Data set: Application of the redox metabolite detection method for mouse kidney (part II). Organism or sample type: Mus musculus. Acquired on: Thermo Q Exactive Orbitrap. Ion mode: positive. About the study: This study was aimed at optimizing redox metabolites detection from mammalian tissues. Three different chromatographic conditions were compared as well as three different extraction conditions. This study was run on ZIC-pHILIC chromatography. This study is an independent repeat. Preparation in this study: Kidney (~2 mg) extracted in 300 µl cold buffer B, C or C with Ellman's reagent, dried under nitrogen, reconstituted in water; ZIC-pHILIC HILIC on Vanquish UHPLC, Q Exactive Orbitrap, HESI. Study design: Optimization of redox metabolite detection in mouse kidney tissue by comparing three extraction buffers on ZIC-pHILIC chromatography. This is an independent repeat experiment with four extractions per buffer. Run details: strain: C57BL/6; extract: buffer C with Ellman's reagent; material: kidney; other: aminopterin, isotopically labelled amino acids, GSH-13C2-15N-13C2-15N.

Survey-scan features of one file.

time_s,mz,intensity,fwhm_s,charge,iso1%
639,401.918,1.5e5,17,-,-
639,379.936,1.5e5,13,-,-
639,208.045,9.3e4,24,-,-
639,322.113,8.9e4,9,-,-
639,424.039,7.7e4,11,-,-
639,177.039,7.5e4,11,-,-
639,278.063,6.7e4,17,-,-
641,263.124,3.4e5,26,-,-
641,283.967,2.5e5,22,-,-
641,283.019,2.3e5,19,-,-
641,170.021,2.0e5,15,-,-
641,305.109,1.7e5,13,-,-
641,303.119,1.7e5,35,-,-
641,321.952,1.5e5,22,-,-
641,306.095,1.2e5,9,-,-
641,213.160,9.0e4,20,-,-
641,195.968,8.1e4,17,-,-
641,374.129,8.0e4,20,-,-
643,335.074,5.3e5,15,-,-
643,263.053,2.9e5,15,-,-
643,325.160,1.9e5,28,-,-
643,353.156,1.2e5,13,-,-
643,256.928,9.7e4,15,-,-
643,308.098,8.9e4,11,-,-
643,240.925,7.1e4,13,-,-
643,267.134,7.1e4,9,-,-
643,252.159,6.6e4,24,-,-
645,746.303,1.7e5,30,-,-
645,290.087,1.6e5,13,-,-
645,430.862,1.4e5,19,-,-
645,414.884,1.2e5,17,-,-
645,106.050,8.3e4,24,-,-
645,149.117,8.1e4,17,-,-
645,380.858,7.5e4,13,-,-
647,249.144,8.2e5,15,-,-
647,383.229,6.4e5,15,1,18
647,522.204,5.3e5,17,1,22
647,333.177,4.4e5,15,-,-
647,289.176,2.4e5,13,-,-
647,312.116,2.2e5,13,-,-
647,653.132,1.9e5,15,-,-
647,297.144,1.9e5,15,-,-
647,304.186,1.6e5,15,-,-
647,330.080,1.3e5,9,-,-
647,325.113,1.3e5,15,-,-
647,746.552,1.2e5,21,-,-
647,414.972,9.3e4,19,-,-
647,318.202,8.0e4,11,-,-
647,120.056,7.9e4,30,-,-
647,463.148,7.3e4,13,-,-
649,348.140,8.7e5,15,-,-
649,527.159,5.9e5,17,1,20
649,377.113,2.9e5,15,-,-
649,304.150,1.8e5,11,-,-
649,112.050,1.8e5,28,-,-
649,398.109,1.3e5,9,-,-
649,360.140,1.3e5,15,-,-
649,588.087,1.3e5,13,-,-
649,261.037,1.2e5,26,-,-
649,432.067,1.1e5,11,-,-
649,278.994,8.0e4,9,-,-
649,365.105,7.3e4,11,-,-
649,512.948,7.2e4,9,-,-
649,200.184,6.8e4,19,-,-
652,561.193,7.6e5,13,1,27
652,309.129,6.5e5,9,-,-
652,219.005,6.5e5,13,-,-
652,233.149,6.4e5,15,-,-
652,275.171,6.2e5,17,1,15
652,126.022,5.7e5,9,-,-
652,237.016,5.4e5,15,-,-
652,313.029,5.0e5,15,-,-
652,339.140,5.0e5,19,-,-
652,162.112,4.8e5,9,-,-
652,505.070,4.4e5,13,-,-
652,308.127,4.3e5,15,-,-
652,948.215,4.0e5,19,2,73
652,298.096,2.9e5,6,-,-
652,216.063,2.8e5,11,-,-
652,664.117,2.2e5,9,-,-
652,279.071,2.1e5,15,-,-
652,528.187,1.5e5,15,-,-
652,140.995,1.4e5,11,-,-
652,442.930,1.0e5,11,-,-
652,86.060,9.8e4,65,-,-
652,244.067,9.8e4,19,-,-
652,180.087,8.9e4,17,-,-
652,183.078,8.8e4,54,-,-
652,159.113,8.5e4,11,-,-
652,746.051,8.4e4,7,3,168
652,169.122,7.8e4,39,-,-
652,176.103,7.5e4,13,-,-
652,317.149,6.2e4,9,-,-
654,226.056,8.4e5,19,-,-
654,162.076,6.7e5,22,-,-
654,273.037,5.3e5,17,-,-
654,453.198,3.6e5,13,1,22
654,411.075,3.1e5,13,-,-
654,118.061,2.9e5,13,-,-
654,469.050,2.8e5,13,-,-
654,346.041,2.8e5,22,-,-
654,254.087,2.3e5,26,-,-
654,947.965,2.1e5,17,2,149
654,260.044,1.8e5,19,-,-
654,219.026,1.6e5,13,-,-
654,349.144,1.3e5,11,-,-
654,214.047,1.2e5,15,-,-
654,391.147,1.0e5,9,-,-
654,76.039,9.6e4,17,-,-
654,403.233,8.7e4,39,-,-
654,277.139,7.8e4,9,-,-
656,246.985,5.4e5,17,-,-
656,411.114,4.2e5,17,-,-
656,257.124,1.9e5,24,-,-
656,365.083,1.9e5,22,-,-
656,571.000,1.8e5,17,-,-
656,814.056,1.3e5,9,-,-
656,255.101,1.3e5,15,-,-
656,310.176,1.2e5,11,-,-
656,391.044,1.2e5,22,-,-
656,563.158,1.1e5,11,-,-
656,302.071,1.1e5,17,-,-
656,330.166,1.0e5,13,-,-
656,191.139,9.7e4,22,-,-
656,235.128,9.6e4,11,-,-
656,262.151,8.9e4,11,-,-
658,258.145,8.2e5,24,1,12
658,529.972,4.6e5,22,1,25
658,226.128,3.7e5,22,-,-
658,273.144,3.2e5,17,-,-
658,400.146,3.2e5,15,-,-
658,421.157,2.0e5,13,-,-
658,315.095,2.0e5,13,-,-
658,303.047,1.8e5,15,-,-
658,378.151,1.0e5,17,-,-
658,584.136,7.5e4,11,-,-
660,422.036,9.8e5,17,1,11
660,589.045,8.2e5,15,1,17
660,368.122,8.0e5,13,-,-
660,562.156,4.8e5,15,-,-
660,654.061,4.4e5,15,1,22
660,252.993,4.2e5,24,-,-
660,424.041,3.7e5,17,-,-
660,144.066,3.3e5,19,-,-
660,567.063,2.0e5,13,-,-
660,426.991,1.6e5,11,-,-
660,746.137,1.5e5,14,3,119
660,178.131,1.4e5,52,-,-
660,181.008,1.3e5,24,-,-
660,297.108,1.2e5,9,-,-
660,97.028,1.1e5,9,-,-
660,426.036,1.1e5,11,-,-
660,180.110,1.1e5,52,-,-
660,450.208,1.0e5,9,-,-
660,627.950,9.8e4,15,-,-
660,399.251,8.5e4,52,-,-
660,208.045,7.4e4,11,-,-
660,209.154,6.8e4,9,-,-
660,436.342,6.1e4,9,-,-
662,395.025,2.8e5,13,-,-
662,104.078,2.7e5,11,-,-
662,688.972,2.4e5,11,-,-
662,152.071,2.2e5,52,-,-
662,611.026,2.1e5,15,-,-
662,104.134,2.0e5,6,-,-
662,174.040,1.3e5,17,-,-
662,412.052,1.1e5,9,-,-
662,271.140,1.1e5,15,-,-
662,308.091,1.0e5,24,-,-
662,172.170,9.3e4,19,-,-
662,196.133,9.0e4,13,-,-
662,241.154,8.8e4,15,-,-
662,240.142,8.6e4,11,-,-
662,506.099,8.4e4,9,-,-
662,116.107,6.5e4,13,-,-
665,391.182,1.7e5,15,-,-
665,261.181,1.6e5,15,-,-
665,191.066,1.5e5,17,-,-
665,130.086,1.5e5,45,-,-
665,304.161,1.2e5,17,-,-
665,136.076,9.9e4,11,-,-
665,252.159,9.4e4,13,-,-
665,952.102,7.6e4,9,-,-
667,484.117,8.9e5,19,1,19
667,104.114,2.3e5,9,-,-
667,147.113,2.2e5,30,-,-
667,160.060,1.6e5,28,-,-
667,90.091,1.3e5,37,-,-
667,356.107,1.3e5,19,-,-
667,139.112,1.1e5,22,-,-
667,569.201,9.7e4,11,-,-
667,214.180,8.8e4,17,-,-
667,527.067,8.7e4,9,-,-
667,183.078,8.7e4,9,-,-
669,727.124,9.3e5,11,1,24
669,305.182,5.7e5,15,-,-
669,483.182,5.1e5,11,-,-
669,288.155,4.2e5,13,-,-
669,347.167,4.0e5,15,-,-
669,715.220,3.7e5,11,1,40
